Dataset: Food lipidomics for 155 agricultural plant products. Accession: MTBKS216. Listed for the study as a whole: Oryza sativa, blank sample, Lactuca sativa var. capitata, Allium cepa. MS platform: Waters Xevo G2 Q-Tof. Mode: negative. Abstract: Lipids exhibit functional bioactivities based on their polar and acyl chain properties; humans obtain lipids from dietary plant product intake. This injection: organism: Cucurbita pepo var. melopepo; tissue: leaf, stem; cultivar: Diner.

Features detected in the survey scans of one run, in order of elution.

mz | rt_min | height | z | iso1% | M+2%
144.883 | 13.60 | 2.5e2 | - | - | -
252.997 | 13.60 | 2.0e2 | - | - | -
168.905 | 13.61 | 4.0e2 | - | - | -
694.451 | 13.61 | 2.0e2 | - | - | -
174.952 | 13.62 | 2.9e2 | - | - | -
256.955 | 13.62 | 2.5e2 | - | - | -
137.011 | 13.63 | 3.1e2 | - | - | -
276.742 | 13.63 | 3.5e2 | - | - | -
299.010 | 13.64 | 2.7e2 | - | - | -
278.740 | 13.64 | 2.6e2 | - | - | -
230.762 | 13.65 | 4.4e2 | - | - | -
693.454 | 13.65 | 2.2e2 | - | - | -
253.003 | 13.65 | 5.9e2 | - | - | -
189.856 | 13.66 | 4.0e2 | - | - | -
206.970 | 13.66 | 4.0e2 | - | - | -
232.763 | 13.66 | 6.7e2 | - | - | -
669.449 | 13.66 | 5.7e2 | - | - | -
203.938 | 13.66 | 4.3e2 | - | - | -
166.906 | 13.67 | 3.4e2 | - | - | -
280.822 | 13.67 | 2.9e2 | - | - | -
276.745 | 13.67 | 5.7e2 | - | - | -
278.732 | 13.67 | 5.3e2 | - | - | -
102.951 | 13.67 | 2.8e2 | - | - | -
168.912 | 13.68 | 2.3e2 | - | - | -
221.851 | 13.68 | 2.0e2 | - | - | -
219.845 | 13.68 | 3.9e2 | - | - | -
136.859 | 13.68 | 2.0e2 | - | - | -
206.974 | 13.68 | 4.0e2 | - | - | -
184.920 | 13.68 | 2.5e2 | - | - | -
174.953 | 13.69 | 3.8e2 | - | - | -
322.715 | 13.69 | 2.2e2 | - | - | -
123.056 | 13.69 | 2.0e2 | - | - | -
144.882 | 13.70 | 3.4e2 | - | - | -
137.010 | 13.70 | 3.3e2 | - | - | -
230.764 | 13.71 | 2.8e2 | - | - | -
234.763 | 13.71 | 4.8e2 | - | - | -
136.863 | 13.71 | 5.8e2 | - | - | -
228.983 | 13.71 | 2.9e2 | - | - | -
197.809 | 13.71 | 2.4e2 | - | - | -
232.766 | 13.72 | 4.5e2 | - | - | -
